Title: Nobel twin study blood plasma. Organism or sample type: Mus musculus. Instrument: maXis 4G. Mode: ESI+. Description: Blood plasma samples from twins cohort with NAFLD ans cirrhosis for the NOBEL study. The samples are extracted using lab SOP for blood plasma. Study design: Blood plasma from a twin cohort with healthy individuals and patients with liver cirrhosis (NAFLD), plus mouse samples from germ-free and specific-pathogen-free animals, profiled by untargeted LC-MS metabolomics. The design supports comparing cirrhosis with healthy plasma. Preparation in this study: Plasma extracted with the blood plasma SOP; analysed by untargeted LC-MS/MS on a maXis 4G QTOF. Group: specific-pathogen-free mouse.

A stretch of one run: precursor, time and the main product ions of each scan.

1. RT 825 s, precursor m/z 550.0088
s [30-100%]: [526.9920, 115.9590, 527.9894]
m [10-30%]: [527.4931, 133.9704, 536.9957, 538.5015, 528.9841]
w [0-10%]: [525.9951, 526.4999, 166.9450, 471.4833, 470.9910, 95.0113, 538.9945, 247.9347, 519.0049, 113.9647, 229.9162, 250.9056, 116.9629, 488.5557]

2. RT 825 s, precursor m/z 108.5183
s [30-100%]: [87.0055, 96.0103]
m [10-30%]: [78.0002, 95.0136, 105.0154]
w [0-10%]: [86.0075, 82.9973, 81.9998, 99.9487, 97.0124, 90.9501, 98.0177, 97.9540]

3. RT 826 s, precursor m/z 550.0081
s [30-100%]: [526.9921, 115.9600, 527.4952]
m [10-30%]: [527.9969, 133.9698, 537.0004]
w [0-10%]: [529.0031, 229.9219, 113.9629, 526.5073, 537.5145, 419.7863, 537.9884, 538.5002, 95.0089, 151.9857, 470.9900, 247.9367, 532.5039, 538.9960, 451.9577, 478.8684]

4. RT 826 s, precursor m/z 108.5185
s [30-100%]: [87.0051, 96.0101]
m [10-30%]: [77.9999]
w [0-10%]: [86.0075, 105.0144, 95.0128, 82.9968, 104.0174, 90.9478]

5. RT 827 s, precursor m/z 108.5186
s [30-100%]: [87.0048, 96.0103]
w [0-10%]: [105.0160, 77.9998, 86.0069, 95.0119, 82.9972, 99.9497, 98.0146, 99.0136]

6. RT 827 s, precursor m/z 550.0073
s [30-100%]: [526.9915, 115.9611]
m [10-30%]: [133.9714, 527.4939, 536.9995]
w [0-10%]: [525.9893, 113.9623, 527.9965, 151.9829, 526.5071, 538.5005, 245.9338, 411.9368, 321.9309, 518.9984, 229.9241, 227.9262, 131.9741, 256.9673, 379.4500, 327.7654, 470.9691]

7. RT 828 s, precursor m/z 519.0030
s [30-100%]: [498.4887, 507.4944]
m [10-30%]: [407.2634, 153.0724, 462.8045, 212.0202, 280.8599, 395.9900, 363.1125, 247.9359, 508.4989, 174.9739, 410.4044, 226.8755, 436.0004, 333.7968, 502.2424, 507.9943, 132.9551, 216.8584, 275.8336, 297.9451]

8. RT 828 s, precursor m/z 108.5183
s [30-100%]: [87.0055, 96.0101]
m [10-30%]: [78.0005, 86.0070]
w [0-10%]: [105.0153, 82.9968, 95.0118, 97.0110, 99.0157, 90.9048, 99.9471, 104.0193]

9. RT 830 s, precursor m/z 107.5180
s [30-100%]: [86.0066, 95.0124, 84.0170, 77.0028, 93.0214, 88.9312, 94.0217]
m [10-30%]: [98.0141, 102.0279, 87.0092, 95.0307, 104.0154, 97.9560, 76.0018, 99.9492, 79.0566]
w [0-10%]: [94.9606, 84.9606]

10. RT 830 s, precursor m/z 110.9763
s [30-100%]: [87.0052, 96.0101]
m [10-30%]: [78.0003, 99.0140, 97.0103]
w [0-10%]: [82.9974, 106.0165, 105.0165, 88.0064, 108.0193, 81.9383, 110.9756, 99.9494, 79.0003, 98.0068, 109.0181]

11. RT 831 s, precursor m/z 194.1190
s [30-100%]: [194.1196, 164.9859]
m [10-30%]: [151.9406, 162.9641, 113.9404, 172.9809, 143.0551, 169.9474, 128.9885, 100.9902, 170.9517, 107.0746, 118.9687, 138.0649, 167.9486, 135.0474, 170.9715, 107.9608, 131.9272, 171.0941, 127.9376, 137.0955]

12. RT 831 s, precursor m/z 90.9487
s [30-100%]: [87.0056, 88.0041, 78.0003]
m [10-30%]: [88.0237, 77.0149, 78.9996, 79.0229]
w [0-10%]: [89.0017]
